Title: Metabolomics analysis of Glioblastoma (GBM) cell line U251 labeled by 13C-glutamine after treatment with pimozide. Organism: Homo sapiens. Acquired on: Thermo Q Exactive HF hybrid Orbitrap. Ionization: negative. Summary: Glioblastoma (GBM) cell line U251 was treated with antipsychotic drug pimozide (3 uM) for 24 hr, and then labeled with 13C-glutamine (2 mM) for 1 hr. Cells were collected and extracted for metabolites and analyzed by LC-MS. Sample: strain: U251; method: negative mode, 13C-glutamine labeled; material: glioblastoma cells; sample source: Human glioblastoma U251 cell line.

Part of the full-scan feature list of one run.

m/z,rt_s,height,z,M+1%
426.022,95,2.4e6,1,12
211.001,95,1.9e6,1,5
144.030,96,4.5e6,1,5
126.020,96,1.7e6,1,5
304.115,96,1.0e7,1,13
103.004,96,1.5e6,-,-
68.996,97,1.8e6,-,-
217.083,97,2.4e6,1,9
112.986,98,1.6e7,1,2
247.093,98,7.9e6,1,10
146.046,99,4.5e7,1,6
116.035,99,1.7e6,1,5
314.049,99,1.3e6,-,-
112.040,99,1.6e6,1,6
166.996,99,3.2e6,1,5
155.010,99,2.4e6,1,6
274.104,100,2.6e6,1,10
313.017,100,7.1e6,1,12
145.014,100,3.7e8,1,5
275.088,100,7.1e6,1,12
173.009,100,4.1e6,-,-
172.025,100,4.1e6,-,-
89.024,100,1.8e9,1,3
174.041,100,1.3e8,1,7
101.024,100,7.7e7,1,4
175.025,100,2.9e7,1,7
179.056,100,9.9e6,1,8
87.009,100,9.5e6,-,-
259.004,100,8.6e6,1,5
261.072,100,7.8e6,1,8
233.030,100,7.8e6,1,8
231.062,100,6.7e6,1,6
187.042,100,6.2e6,-,-
305.017,100,4.6e6,-,-
130.051,100,3.9e6,-,-
322.044,100,3.1e6,-,-
323.028,100,2.3e6,-,-
243.062,100,2.1e6,-,-
71.014,100,1.6e6,-,-
451.039,100,1.6e6,-,-
